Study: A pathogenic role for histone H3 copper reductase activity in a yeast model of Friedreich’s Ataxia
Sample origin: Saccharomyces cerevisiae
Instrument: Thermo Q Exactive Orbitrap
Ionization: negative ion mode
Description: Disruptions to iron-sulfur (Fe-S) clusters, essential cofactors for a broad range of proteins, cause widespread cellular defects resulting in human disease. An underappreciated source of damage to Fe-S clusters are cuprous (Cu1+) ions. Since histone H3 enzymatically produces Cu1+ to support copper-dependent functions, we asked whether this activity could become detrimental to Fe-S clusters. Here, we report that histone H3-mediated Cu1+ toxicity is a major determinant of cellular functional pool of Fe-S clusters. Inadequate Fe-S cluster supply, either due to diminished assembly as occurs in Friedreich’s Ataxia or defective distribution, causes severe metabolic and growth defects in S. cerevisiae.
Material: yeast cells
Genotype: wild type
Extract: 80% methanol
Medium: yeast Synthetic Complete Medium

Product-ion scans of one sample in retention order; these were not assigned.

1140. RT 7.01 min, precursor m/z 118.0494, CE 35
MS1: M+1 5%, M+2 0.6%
74.0233 100
72.0076 87
118.0495 40

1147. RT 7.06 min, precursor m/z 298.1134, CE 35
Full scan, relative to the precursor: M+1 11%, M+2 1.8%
118.0495 100
72.0076 16
74.0232 9

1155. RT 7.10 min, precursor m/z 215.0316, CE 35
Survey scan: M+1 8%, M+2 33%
91.2641 100
183.7569 91
127.6240 78
110.6141 76
53.9274 64

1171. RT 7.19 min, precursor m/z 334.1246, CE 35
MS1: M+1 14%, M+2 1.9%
154.0608 100
137.0341 5
93.0443 4

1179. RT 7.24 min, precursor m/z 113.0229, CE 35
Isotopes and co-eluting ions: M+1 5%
71.0124 100
71.0487 7
87.0324 4
68.9943 4
59.0123 3
74.0231 3
85.0281 2
87.0547 2

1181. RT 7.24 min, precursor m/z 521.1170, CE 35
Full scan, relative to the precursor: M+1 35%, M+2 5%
366.0484 100
228.9894 60
212.9946 25
322.0588 24
276.0532 24
320.0440 14
154.0609 9
95.0236 8
278.0690 7
182.9837 5
305.0323 4
106.0396 4
283.9957 4
211.9959 4
122.0344 3
292.0490 3
169.0039 3
274.0386 3
166.9884 3
181.9861 3
293.0327 2
237.9903 2
365.0484 2
296.0791 2
115.9274 2

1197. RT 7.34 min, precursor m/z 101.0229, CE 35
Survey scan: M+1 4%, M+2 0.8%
60.0077 100
59.0124 26
59.0236 9
57.0332 8
74.0233 6
72.0075 3
59.0489 2

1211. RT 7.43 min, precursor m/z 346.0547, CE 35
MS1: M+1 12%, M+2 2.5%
78.9576 100
96.9681 37
134.0457 14
150.9788 6
346.0551 4
122.0709 3
211.0004 3
138.9787 2

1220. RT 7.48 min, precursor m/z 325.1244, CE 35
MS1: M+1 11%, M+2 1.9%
145.0604 100
127.0498 18
128.0338 7
125.0341 3
109.0394 3

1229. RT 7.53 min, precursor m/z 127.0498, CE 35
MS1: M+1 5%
58.9924 100
68.9942 82
86.0234 75
85.0282 56
83.0317 34
112.0390 24
86.0596 15
73.0280 12
59.0126 10
109.0398 10

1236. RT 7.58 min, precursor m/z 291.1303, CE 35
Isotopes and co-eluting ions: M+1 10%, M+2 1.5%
145.0604 100
127.0498 21
128.0338 7
109.0392 4
125.0343 3

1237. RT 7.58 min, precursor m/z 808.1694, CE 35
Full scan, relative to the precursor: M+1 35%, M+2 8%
272.9564 100
78.9575 87
158.9240 67
328.0445 63
408.0103 50
134.0457 35
426.0210 35
346.0549 30
540.0522 25
96.9681 22
174.9788 16
211.0002 9
192.9895 8
176.9346 3
254.9457 3
